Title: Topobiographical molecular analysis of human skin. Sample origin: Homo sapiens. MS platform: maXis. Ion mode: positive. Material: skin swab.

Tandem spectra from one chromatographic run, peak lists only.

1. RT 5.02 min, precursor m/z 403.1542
{105.034, 31%};{163.074, 100%};{164.069, 31%};{187.097, 32%};{204.113, 32%};{205.168, 31%};{264.117, 30%};{305.125, 33%};{314.140, 31%};{319.185, 31%};{355.112, 31%};{365.133, 43%};{377.215, 33%};{389.259, 30%}

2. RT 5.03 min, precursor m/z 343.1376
{91.056, 4%};{105.032, 35%};{106.035, 4%};{125.096, 4%};{163.074, 100%};{164.075, 13%};{193.125, 4%};{219.112, 4%};{220.173, 4%};{259.098, 4%};{261.189, 4%};{279.229, 5%};{290.195, 4%};{301.141, 7%}

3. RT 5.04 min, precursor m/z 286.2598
{121.100, 4%};{125.091, 4%};{131.103, 3%};{213.219, 4%};{215.194, 6%};{238.251, 15%};{240.262, 5%};{247.230, 4%};{250.251, 9%};{251.109, 5%};{262.141, 3%};{268.261, 100%};{269.263, 24%};{270.264, 4%}

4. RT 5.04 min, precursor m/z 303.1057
{105.033, 28%};{113.058, 100%};{119.088, 33%};{125.060, 32%};{171.035, 33%};{177.102, 28%};{181.082, 32%};{201.158, 32%};{209.111, 34%};{212.109, 33%};{233.071, 28%};{256.245, 32%};{267.170, 29%};{285.277, 42%}

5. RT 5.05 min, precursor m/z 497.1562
{189.123, 42%};{193.086, 38%};{227.136, 39%};{241.076, 45%};{242.191, 38%};{249.147, 38%};{261.108, 100%};{273.193, 38%};{303.123, 41%};{337.103, 95%};{365.139, 47%};{421.684, 41%};{458.326, 39%};{481.227, 41%}

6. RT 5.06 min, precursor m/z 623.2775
{177.091, 74%};{185.109, 63%};{337.108, 89%};{338.102, 94%};{339.126, 66%};{365.124, 66%};{377.233, 100%};{398.221, 80%};{414.214, 69%};{490.293, 71%};{505.232, 69%};{592.598, 74%};{612.844, 80%};{621.376, 69%}

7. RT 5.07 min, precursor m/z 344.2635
{104.071, 14%};{105.031, 32%};{105.075, 4%};{106.037, 5%};{163.073, 100%};{163.105, 4%};{164.080, 10%};{166.099, 4%};{179.142, 6%};{189.961, 5%};{191.108, 4%};{205.199, 4%};{231.111, 4%};{251.206, 4%}

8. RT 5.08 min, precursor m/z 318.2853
{105.031, 19%};{123.044, 16%};{149.058, 33%};{150.062, 15%};{166.943, 14%};{177.089, 44%};{179.091, 16%};{222.071, 14%};{231.151, 14%};{282.277, 53%};{298.068, 15%};{300.289, 100%};{301.289, 26%};{316.318, 15%}

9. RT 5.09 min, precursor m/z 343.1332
{84.877, 6%};{104.064, 5%};{105.033, 67%};{122.081, 6%};{129.053, 5%};{151.079, 6%};{163.073, 100%};{164.076, 14%};{213.103, 7%};{237.159, 7%};{241.141, 7%};{250.092, 6%};{263.201, 6%};{280.147, 6%}

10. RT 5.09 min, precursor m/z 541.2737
{91.052, 59%};{127.109, 52%};{155.116, 50%};{161.095, 59%};{163.072, 100%};{173.097, 57%};{241.147, 59%};{269.074, 63%};{277.157, 57%};{295.161, 52%};{335.166, 59%};{382.180, 67%};{507.385, 65%};{507.478, 54%}

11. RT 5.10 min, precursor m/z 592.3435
{125.094, 27%};{227.127, 73%};{245.137, 24%};{369.223, 31%};{387.235, 94%};{388.240, 17%};{397.217, 21%};{398.214, 15%};{399.234, 30%};{415.230, 69%};{539.317, 60%};{557.328, 100%};{558.334, 30%};{575.338, 18%}

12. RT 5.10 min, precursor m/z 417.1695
{98.970, 55%};{111.040, 55%};{125.058, 62%};{151.076, 55%};{197.104, 65%};{219.188, 60%};{223.091, 55%};{227.123, 70%};{253.135, 55%};{255.161, 100%};{291.160, 62%};{339.683, 62%};{381.224, 73%};{415.192, 58%}

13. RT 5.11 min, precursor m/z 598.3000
{97.101, 53%};{123.082, 53%};{125.056, 49%};{163.072, 96%};{227.125, 57%};{241.162, 47%};{265.129, 49%};{321.110, 47%};{337.168, 61%};{445.259, 47%};{565.412, 53%};{583.309, 100%};{595.332, 94%};{596.340, 86%}

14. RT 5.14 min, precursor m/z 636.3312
{101.058, 17%};{111.043, 40%};{129.053, 21%};{201.110, 70%};{273.167, 53%};{337.105, 13%};{401.214, 65%};{402.217, 14%};{473.272, 25%};{529.263, 18%};{601.319, 100%};{602.322, 42%};{619.335, 29%};{620.332, 17%}

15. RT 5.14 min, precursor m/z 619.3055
{101.059, 17%};{111.043, 43%};{129.054, 15%};{201.111, 100%};{202.114, 21%};{273.168, 65%};{274.174, 12%};{401.215, 85%};{402.222, 23%};{473.270, 26%};{474.276, 12%};{529.258, 22%};{601.323, 97%};{602.324, 30%}

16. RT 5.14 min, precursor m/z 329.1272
{95.084, 10%};{105.031, 11%};{137.091, 11%};{149.058, 100%};{153.129, 12%};{157.103, 10%};{191.177, 34%};{267.258, 10%};{268.263, 30%};{295.222, 12%};{296.224, 12%};{297.240, 15%};{315.119, 21%};{327.191, 10%}

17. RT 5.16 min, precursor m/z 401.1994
{101.058, 22%};{111.043, 38%};{129.054, 14%};{165.091, 5%};{183.100, 13%};{201.111, 100%};{202.114, 16%};{255.156, 23%};{273.168, 32%};{274.172, 6%}

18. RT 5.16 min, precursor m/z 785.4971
{109.099, 3%};{125.064, 3%};{132.072, 3%};{196.134, 3%};{201.110, 3%};{268.261, 100%};{269.266, 21%};{270.268, 3%};{371.325, 78%};{372.328, 25%};{423.196, 3%};{440.243, 3%};{502.251, 3%};{577.828, 3%}

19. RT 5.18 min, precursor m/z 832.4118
{119.085, 59%};{135.080, 41%};{201.108, 27%};{401.213, 75%};{402.218, 18%};{415.209, 100%};{416.210, 32%};{417.186, 50%};{418.183, 19%};{418.242, 77%};{423.197, 95%};{424.201, 18%};{432.238, 45%};{433.236, 33%}

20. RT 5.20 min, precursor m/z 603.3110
{107.085, 10%};{125.094, 12%};{153.092, 14%};{227.127, 53%};{365.134, 18%};{397.219, 49%};{398.224, 10%};{415.231, 100%};{416.235, 24%};{549.302, 11%};{567.315, 39%};{568.317, 14%};{585.327, 37%};{586.330, 18%}

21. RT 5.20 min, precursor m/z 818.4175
{111.040, 7%};{201.111, 11%};{273.168, 6%};{401.216, 45%};{402.224, 9%};{417.189, 13%};{417.266, 8%};{418.195, 11%};{418.240, 35%};{419.244, 5%};{423.197, 100%};{424.198, 16%};{816.480, 5%};{818.425, 6%}

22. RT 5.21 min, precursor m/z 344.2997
{105.032, 17%};{109.097, 5%};{121.101, 3%};{163.074, 49%};{164.077, 13%};{225.218, 6%};{242.244, 3%};{278.283, 11%};{296.291, 3%};{308.293, 100%};{309.296, 20%};{325.196, 4%};{326.304, 17%};{327.306, 5%}

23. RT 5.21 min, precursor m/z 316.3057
{105.033, 47%};{106.039, 16%};{107.089, 11%};{147.049, 10%};{149.057, 100%};{155.101, 10%};{177.087, 31%};{195.169, 10%};{209.065, 10%};{247.030, 11%};{260.075, 10%};{269.113, 10%};{314.269, 12%};{314.324, 10%}

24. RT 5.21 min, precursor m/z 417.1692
{101.060, 3%};{105.032, 6%};{111.042, 8%};{119.084, 11%};{129.055, 4%};{171.133, 5%};{201.110, 6%};{215.008, 3%};{318.128, 3%};{344.165, 3%};{401.217, 100%};{402.219, 32%};{403.223, 4%};{415.228, 3%}

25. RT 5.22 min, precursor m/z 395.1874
{105.032, 16%};{106.034, 3%};{111.043, 4%};{123.042, 3%};{129.053, 3%};{165.088, 2%};{177.089, 100%};{178.093, 12%};{201.111, 14%};{273.168, 12%};{274.168, 5%};{377.198, 7%};{378.199, 4%}

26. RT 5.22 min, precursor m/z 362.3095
{105.032, 43%};{105.068, 4%};{106.036, 5%};{163.073, 100%};{164.078, 18%};{165.077, 4%};{291.270, 5%};{321.109, 5%};{326.190, 4%};{326.305, 4%};{342.298, 8%};{344.316, 18%};{345.317, 5%};{360.307, 4%}

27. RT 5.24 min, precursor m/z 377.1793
{101.059, 3%};{105.032, 35%};{106.035, 6%};{111.042, 7%};{121.097, 3%};{123.043, 7%};{135.116, 5%};{177.089, 100%};{178.092, 12%};{183.099, 9%};{191.178, 7%};{201.110, 12%};{209.189, 7%};{255.156, 10%}

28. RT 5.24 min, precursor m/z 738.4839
{177.088, 3%};{278.280, 9%};{288.265, 4%};{290.279, 8%};{306.276, 6%};{307.277, 4%};{308.293, 26%};{309.297, 8%};{326.304, 18%};{327.309, 7%};{344.314, 100%};{345.319, 27%};{346.319, 8%};{414.169, 2%}

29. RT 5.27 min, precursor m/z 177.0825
{91.054, 8%};{95.087, 8%};{103.073, 7%};{105.032, 100%};{106.035, 16%};{110.978, 6%};{123.043, 25%};{124.048, 14%};{124.987, 7%};{131.081, 7%};{144.070, 7%};{157.051, 8%};{165.045, 7%};{174.973, 9%}

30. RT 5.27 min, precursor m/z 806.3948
{105.033, 12%};{123.044, 3%};{177.090, 58%};{178.092, 8%};{201.110, 6%};{213.043, 4%};{273.166, 8%};{377.196, 8%};{395.203, 44%};{396.208, 11%};{412.230, 21%};{413.232, 5%};{417.186, 100%};{418.189, 6%}

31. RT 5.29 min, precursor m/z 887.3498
{155.068, 56%};{156.072, 35%};{285.194, 35%};{385.138, 59%};{634.426, 37%};{743.306, 38%};{744.309, 41%};{780.111, 38%};{810.674, 37%};{843.362, 52%};{866.226, 39%};{866.414, 79%};{883.444, 100%};{884.432, 89%}

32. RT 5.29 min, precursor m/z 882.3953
{111.043, 29%};{126.910, 17%};{155.068, 100%};{173.080, 23%};{184.070, 21%};{217.105, 22%};{222.139, 17%};{316.289, 16%};{417.188, 21%};{433.197, 16%};{487.251, 21%};{671.285, 17%};{865.406, 36%};{866.402, 34%}

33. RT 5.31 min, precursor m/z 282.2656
{109.099, 51%};{111.082, 32%};{121.099, 33%};{147.115, 34%};{165.155, 33%};{208.106, 34%};{211.131, 32%};{239.117, 34%};{252.265, 100%};{259.079, 34%};{264.266, 36%};{265.251, 49%};{266.183, 32%};{268.227, 33%}

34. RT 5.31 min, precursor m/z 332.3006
{105.032, 32%};{111.124, 5%};{123.025, 6%};{149.059, 100%};{150.062, 26%};{178.988, 5%};{211.149, 5%};{275.188, 5%};{277.219, 8%};{279.225, 6%};{296.293, 12%};{314.307, 16%};{315.306, 9%};{322.173, 7%}

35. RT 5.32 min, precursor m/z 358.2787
{99.048, 3%};{104.069, 51%};{105.033, 29%};{106.034, 5%};{121.026, 4%};{122.080, 8%};{163.073, 100%};{164.075, 10%};{171.110, 4%};{179.070, 3%};{201.110, 4%};{340.282, 10%};{343.213, 4%};{349.155, 3%}

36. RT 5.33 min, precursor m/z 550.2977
{111.042, 18%};{115.074, 44%};{201.110, 16%};{273.168, 80%};{315.177, 100%};{316.181, 25%};{401.216, 72%};{402.219, 19%};{473.269, 29%};{474.273, 17%};{515.286, 37%};{516.286, 22%};{533.293, 35%};{548.356, 14%}

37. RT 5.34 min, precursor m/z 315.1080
{105.032, 17%};{149.059, 100%};{150.062, 10%};{177.089, 3%}

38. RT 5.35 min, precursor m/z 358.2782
{91.052, 5%};{97.098, 6%};{104.068, 7%};{105.031, 29%};{109.099, 5%};{149.055, 5%};{156.108, 6%};{163.074, 100%};{164.079, 24%};{219.077, 6%};{243.207, 5%};{293.045, 9%};{319.175, 7%};{341.255, 8%}

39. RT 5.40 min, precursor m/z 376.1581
{105.032, 24%};{149.058, 100%};{150.061, 13%};{151.063, 2%};{337.100, 7%}

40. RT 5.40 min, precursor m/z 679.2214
{137.093, 2%};{149.057, 5%};{175.110, 3%};{205.117, 2%};{315.119, 2%};{337.102, 64%};{338.106, 7%};{339.107, 2%};{343.156, 3%};{344.155, 2%};{365.135, 100%};{366.138, 22%};{367.139, 4%};{368.209, 2%}

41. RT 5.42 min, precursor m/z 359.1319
{105.032, 27%};{149.058, 25%};{155.106, 4%};{163.074, 100%};{164.077, 8%};{209.151, 2%};{263.233, 2%};{293.047, 2%}

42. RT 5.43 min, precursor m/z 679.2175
{105.032, 3%};{221.114, 3%};{227.143, 3%};{261.160, 3%};{337.103, 47%};{338.110, 11%};{339.107, 3%};{343.161, 3%};{356.185, 3%};{359.225, 3%};{365.133, 100%};{366.137, 24%};{558.795, 3%};{677.355, 3%}

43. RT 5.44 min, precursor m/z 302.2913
{97.099, 6%};{113.057, 9%};{123.115, 7%};{153.092, 4%};{240.265, 6%};{254.283, 8%};{266.279, 5%};{267.288, 6%};{269.247, 4%};{284.293, 100%};{285.296, 36%};{286.297, 5%};{295.134, 4%};{300.297, 4%}

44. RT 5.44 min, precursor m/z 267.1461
{95.085, 3%};{105.032, 31%};{106.034, 3%};{121.099, 3%};{145.120, 3%};{149.058, 100%};{150.061, 8%};{161.128, 3%};{191.176, 3%};{205.197, 3%};{209.085, 3%};{231.142, 3%};{249.040, 3%};{249.132, 3%}

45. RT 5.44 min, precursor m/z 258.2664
{103.073, 31%};{113.058, 25%};{125.097, 31%};{126.100, 26%};{155.081, 24%};{160.997, 24%};{163.073, 100%};{164.075, 46%};{173.104, 28%};{217.078, 32%};{238.131, 31%};{238.184, 27%};{240.266, 35%};{241.272, 42%}

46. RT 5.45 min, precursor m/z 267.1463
{105.032, 21%};{106.033, 2%};{149.058, 100%};{150.063, 10%};{151.065, 4%};{161.133, 2%};{209.110, 3%};{209.189, 2%};{248.118, 2%};{265.173, 4%}

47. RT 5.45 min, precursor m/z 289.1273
{105.030, 92%};{105.054, 96%};{109.097, 80%};{111.045, 96%};{122.917, 88%};{125.098, 100%};{141.058, 80%};{184.045, 96%};{193.122, 88%};{198.063, 84%};{209.045, 84%};{265.130, 92%};{269.094, 96%};{270.123, 88%}

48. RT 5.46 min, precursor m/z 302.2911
{95.083, 11%};{139.011, 7%};{183.142, 8%};{214.071, 7%};{231.145, 7%};{240.268, 12%};{243.099, 7%};{254.277, 9%};{266.284, 15%};{277.028, 7%};{284.293, 100%};{285.295, 22%};{285.352, 7%};{286.285, 8%}

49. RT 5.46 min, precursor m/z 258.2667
{101.056, 38%};{105.030, 100%};{127.006, 43%};{127.112, 48%};{147.112, 42%};{163.074, 88%};{164.076, 37%};{189.109, 38%};{205.123, 40%};{209.074, 47%};{217.083, 37%};{221.165, 38%};{225.184, 42%};{241.273, 40%}

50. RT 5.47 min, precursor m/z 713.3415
{111.043, 59%};{129.053, 33%};{201.111, 100%};{273.170, 65%};{274.176, 42%};{441.208, 93%};{442.211, 32%};{474.271, 29%};{495.256, 65%};{496.262, 30%};{603.325, 26%};{674.377, 32%};{675.388, 61%};{709.421, 41%}

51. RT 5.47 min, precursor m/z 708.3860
{101.057, 24%};{111.042, 64%};{129.053, 28%};{201.111, 64%};{273.168, 100%};{274.169, 20%};{365.133, 30%};{401.216, 63%};{473.271, 42%};{601.320, 57%};{602.322, 19%};{673.378, 98%};{674.381, 44%};{691.389, 46%}

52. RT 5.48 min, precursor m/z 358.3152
{95.083, 3%};{105.032, 26%};{106.037, 3%};{163.074, 100%};{164.075, 10%};{201.110, 3%};{223.127, 3%};{239.248, 3%};{273.167, 4%};{282.171, 3%};{305.280, 3%};{322.306, 17%};{323.308, 5%};{337.171, 3%}

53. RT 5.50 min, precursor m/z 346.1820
{101.060, 10%};{105.032, 10%};{106.036, 10%};{111.042, 22%};{129.055, 31%};{163.073, 30%};{164.076, 33%};{201.110, 100%};{228.133, 46%};{237.141, 13%};{273.166, 36%};{274.171, 8%};{311.221, 7%};{327.249, 10%}

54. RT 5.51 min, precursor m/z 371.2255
{100.970, 50%};{104.070, 48%};{109.099, 46%};{113.101, 52%};{122.083, 46%};{125.092, 95%};{127.111, 80%};{139.089, 54%};{171.100, 100%};{189.109, 89%};{191.132, 46%};{227.127, 66%};{273.171, 55%};{369.256, 48%}

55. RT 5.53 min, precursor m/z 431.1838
{119.047, 67%};{137.131, 67%};{149.057, 58%};{165.091, 58%};{185.087, 64%};{233.117, 93%};{271.074, 89%};{288.104, 58%};{295.226, 84%};{333.141, 64%};{336.204, 60%};{373.189, 60%};{415.233, 100%};{428.225, 62%}

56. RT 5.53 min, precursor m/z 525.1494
{105.068, 84%};{109.103, 68%};{111.084, 73%};{155.104, 97%};{157.100, 68%};{160.085, 70%};{192.909, 65%};{203.180, 62%};{221.191, 70%};{245.140, 65%};{293.211, 100%};{327.195, 62%};{340.149, 65%};{523.321, 73%}

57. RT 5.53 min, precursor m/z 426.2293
{105.031, 14%};{119.048, 31%};{177.088, 34%};{191.106, 100%};{192.109, 10%};{201.110, 12%};{209.114, 11%};{259.242, 10%};{273.167, 19%};{287.179, 10%};{319.676, 9%};{341.135, 12%};{391.215, 14%};{409.221, 9%}

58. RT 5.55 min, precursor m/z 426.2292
{101.060, 10%};{105.031, 14%};{119.045, 35%};{129.058, 9%};{154.100, 10%};{177.088, 28%};{191.104, 100%};{221.121, 10%};{273.167, 19%};{319.157, 12%};{341.127, 14%};{364.141, 10%};{391.211, 12%};{392.212, 11%}

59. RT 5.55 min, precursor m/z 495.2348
{105.033, 52%};{105.068, 55%};{109.094, 52%};{111.045, 100%};{121.099, 55%};{127.105, 57%};{147.074, 52%};{208.089, 52%};{253.145, 61%};{255.212, 57%};{304.227, 59%};{403.223, 77%};{457.289, 61%};{461.315, 91%}

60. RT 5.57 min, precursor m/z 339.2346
{105.033, 4%};{109.099, 11%};{111.076, 5%};{139.079, 5%};{163.076, 6%};{185.066, 4%};{223.099, 4%};{264.192, 4%};{287.091, 5%};{333.722, 4%};{336.674, 4%};{337.103, 100%};{337.191, 7%};{337.225, 5%}

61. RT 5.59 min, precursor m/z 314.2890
{105.031, 44%};{115.072, 6%};{149.057, 100%};{150.059, 6%};{153.956, 6%};{177.090, 16%};{187.059, 5%};{233.232, 5%};{272.270, 6%};{278.291, 8%};{294.215, 8%};{295.225, 9%};{296.291, 55%};{297.298, 12%}

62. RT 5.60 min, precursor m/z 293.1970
{91.056, 12%};{95.047, 19%};{105.070, 14%};{113.061, 16%};{123.080, 12%};{139.107, 17%};{147.076, 12%};{149.113, 12%};{151.110, 100%};{177.125, 22%};{230.115, 14%};{257.189, 16%};{275.199, 45%};{291.189, 19%}

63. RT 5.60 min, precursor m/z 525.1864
{127.107, 54%};{143.104, 54%};{163.074, 50%};{227.160, 65%};{270.181, 50%};{273.147, 46%};{279.126, 58%};{309.111, 48%};{324.228, 48%};{365.134, 100%};{430.083, 54%};{459.339, 52%};{471.334, 62%};{507.333, 50%}

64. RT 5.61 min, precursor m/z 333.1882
{105.031, 22%};{143.010, 3%};{149.059, 100%};{150.037, 3%};{150.061, 21%};{151.060, 5%};{181.044, 3%};{219.074, 3%};{219.106, 4%};{243.065, 3%};{271.117, 3%};{273.078, 3%};{297.204, 4%};{315.188, 4%}

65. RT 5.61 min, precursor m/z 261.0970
{128.988, 85%};{129.049, 85%};{136.931, 85%};{153.048, 78%};{153.089, 82%};{159.100, 82%};{199.131, 78%};{207.175, 78%};{210.156, 89%};{217.136, 82%};{236.165, 89%};{251.131, 100%}

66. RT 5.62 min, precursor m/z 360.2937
{104.069, 9%};{105.032, 19%};{105.072, 2%};{106.036, 3%};{122.080, 5%};{163.074, 100%};{164.077, 14%};{191.106, 5%}

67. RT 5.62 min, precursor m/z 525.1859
{99.012, 65%};{150.069, 51%};{211.169, 63%};{295.227, 73%};{333.199, 51%};{337.239, 74%};{365.139, 100%};{366.132, 74%};{384.695, 53%};{417.172, 59%};{451.333, 53%};{505.777, 53%};{506.833, 53%};{523.286, 63%}

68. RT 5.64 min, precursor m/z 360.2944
{104.069, 10%};{105.032, 17%};{106.036, 3%};{122.081, 2%};{163.074, 100%};{164.077, 10%}

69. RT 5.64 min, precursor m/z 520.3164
{104.106, 86%};{105.032, 43%};{105.108, 19%};{117.089, 20%};{124.998, 49%};{163.074, 29%};{184.071, 100%};{185.081, 13%};{221.118, 19%};{265.105, 17%};{291.195, 13%};{502.324, 19%};{503.332, 18%};{517.308, 15%}

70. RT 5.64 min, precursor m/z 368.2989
{106.085, 31%};{163.074, 9%};{177.043, 10%};{197.007, 8%};{229.199, 11%};{292.163, 9%};{307.262, 68%};{308.266, 9%};{324.686, 10%};{331.174, 9%};{349.251, 9%};{365.136, 21%};{366.138, 100%};{366.324, 13%}

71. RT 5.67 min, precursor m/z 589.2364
{105.032, 27%};{106.035, 22%};{138.089, 35%};{155.073, 26%};{201.110, 22%};{245.137, 30%};{330.212, 21%};{337.102, 22%};{383.246, 22%};{399.240, 25%};{410.324, 100%};{411.332, 47%};{572.378, 29%};{573.371, 26%}

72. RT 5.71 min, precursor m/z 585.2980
{105.031, 100%};{155.067, 65%};{163.074, 49%};{177.090, 72%};{201.108, 98%};{202.110, 49%};{223.136, 53%};{227.127, 77%};{241.153, 54%};{245.137, 47%};{272.217, 100%};{351.123, 67%};{379.245, 68%};{401.218, 53%}

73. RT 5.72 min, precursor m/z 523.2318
{101.058, 3%};{105.032, 18%};{111.041, 7%};{123.042, 3%};{129.054, 3%};{177.090, 100%};{178.093, 13%};{201.111, 49%};{202.114, 6%};{377.195, 53%};{378.196, 8%};{401.215, 11%};{402.217, 3%};{505.240, 7%}

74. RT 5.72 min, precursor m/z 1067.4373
{177.090, 7%};{201.111, 5%};{345.127, 3%};{395.201, 2%};{399.174, 3%};{423.196, 3%};{523.245, 2%};{524.260, 2%};{525.263, 2%};{540.279, 4%};{541.281, 5%};{545.234, 100%};{546.237, 36%};{547.244, 10%}

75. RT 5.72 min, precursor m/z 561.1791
{105.033, 19%};{147.124, 17%};{166.123, 17%};{166.995, 17%};{169.101, 19%};{261.109, 28%};{275.082, 24%};{275.260, 19%};{294.204, 100%};{365.128, 37%};{445.246, 19%};{507.355, 19%};{508.020, 18%};{525.369, 19%}

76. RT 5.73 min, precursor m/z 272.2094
{90.055, 100%};{95.085, 21%};{97.097, 10%};{105.066, 8%};{109.100, 27%};{113.132, 8%};{130.054, 9%};{163.147, 13%};{165.162, 16%};{183.172, 93%};{184.177, 17%};{209.186, 9%};{225.222, 9%};{253.129, 9%}

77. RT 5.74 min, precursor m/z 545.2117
{90.055, 8%};{105.031, 18%};{177.087, 17%};{179.004, 8%};{183.115, 14%};{233.079, 8%};{272.220, 100%};{273.224, 31%};{337.096, 13%};{379.206, 12%};{436.285, 9%};{527.332, 16%};{542.302, 9%};{543.328, 9%}

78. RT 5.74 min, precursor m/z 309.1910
{105.075, 4%};{110.984, 4%};{123.045, 14%};{128.057, 5%};{144.030, 4%};{149.095, 4%};{153.029, 7%};{193.121, 100%};{194.124, 14%};{239.123, 5%};{263.072, 5%};{273.181, 7%};{291.191, 13%};{292.198, 6%}

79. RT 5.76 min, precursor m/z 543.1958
{161.128, 73%};{177.093, 100%};{193.089, 63%};{201.109, 80%};{207.138, 63%};{337.102, 61%};{345.205, 61%};{351.107, 68%};{369.981, 66%};{377.179, 90%};{472.202, 73%};{506.260, 63%};{507.358, 66%};{541.203, 83%}

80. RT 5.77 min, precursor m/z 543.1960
{105.033, 100%};{177.088, 34%};{187.149, 32%};{201.112, 62%};{230.233, 33%};{237.147, 45%};{261.109, 75%};{261.957, 33%};{267.121, 30%};{337.104, 34%};{391.101, 40%};{483.310, 32%};{523.370, 33%};{525.330, 35%}

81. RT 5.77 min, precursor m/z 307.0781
{107.085, 13%};{109.100, 11%};{115.058, 12%};{153.090, 22%};{163.075, 25%};{165.089, 25%};{171.102, 14%};{193.124, 18%};{235.988, 10%};{241.123, 16%};{245.185, 21%};{263.196, 31%};{291.193, 100%};{292.194, 12%}

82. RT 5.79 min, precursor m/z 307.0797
{105.034, 8%};{109.027, 8%};{119.086, 10%};{153.090, 18%};{163.074, 37%};{164.080, 10%};{165.090, 24%};{171.094, 13%};{179.105, 12%};{201.063, 9%};{214.103, 9%};{245.191, 27%};{263.199, 17%};{291.193, 100%}

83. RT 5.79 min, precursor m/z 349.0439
{89.056, 19%};{103.071, 14%};{105.031, 22%};{113.978, 14%};{124.079, 14%};{131.106, 15%};{140.153, 14%};{151.098, 15%};{156.093, 14%};{185.114, 14%};{233.150, 14%};{307.092, 100%};{308.093, 14%};{329.083, 24%}

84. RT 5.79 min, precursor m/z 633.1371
{163.074, 3%};{307.092, 100%};{308.095, 22%};{309.099, 6%};{325.102, 2%};{327.077, 4%};{328.079, 4%};{329.085, 2%};{349.058, 40%};{350.061, 13%};{367.067, 3%}

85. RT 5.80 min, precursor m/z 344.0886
{105.033, 3%};{152.061, 11%};{153.066, 4%};{163.073, 6%};{168.057, 3%};{215.023, 3%};{228.091, 2%};{327.076, 100%};{328.079, 17%};{329.080, 3%}

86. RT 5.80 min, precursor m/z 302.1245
{105.032, 43%};{105.068, 6%};{107.042, 5%};{107.085, 5%};{113.052, 12%};{162.846, 5%};{163.073, 100%};{164.075, 37%};{191.994, 6%};{219.077, 6%};{237.101, 6%};{255.151, 6%};{285.006, 6%};{285.275, 8%}

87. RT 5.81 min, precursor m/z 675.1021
{327.074, 10%};{328.080, 11%};{329.083, 3%};{349.059, 100%};{350.061, 15%};{365.135, 3%};{367.068, 4%}

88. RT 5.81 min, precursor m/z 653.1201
{149.059, 18%};{153.067, 10%};{168.059, 5%};{215.026, 6%};{233.033, 21%};{251.045, 19%};{293.183, 7%};{327.077, 100%};{328.081, 17%};{329.075, 6%};{337.105, 24%};{338.106, 11%};{365.131, 7%};{412.149, 4%}

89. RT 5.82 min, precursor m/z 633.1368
{119.084, 10%};{153.029, 13%};{227.124, 15%};{293.184, 18%};{307.093, 100%};{308.096, 15%};{327.077, 16%};{337.103, 17%};{349.057, 44%};{365.135, 13%};{433.322, 11%};{452.141, 11%};{631.357, 11%};{631.377, 13%}

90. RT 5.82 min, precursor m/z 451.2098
{148.117, 67%};{163.151, 82%};{202.113, 67%};{229.100, 64%};{235.182, 67%};{282.278, 73%};{290.077, 73%};{302.067, 76%};{315.668, 76%};{350.084, 70%};{429.037, 67%};{431.252, 100%};{433.317, 97%};{449.250, 64%}

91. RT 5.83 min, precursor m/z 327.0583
{152.060, 47%};{153.064, 16%};{168.054, 11%};{175.015, 8%};{202.073, 10%};{233.033, 13%};{239.230, 9%};{251.045, 10%};{280.303, 8%};{285.279, 9%};{295.182, 8%};{309.066, 9%};{310.309, 100%};{311.315, 16%}
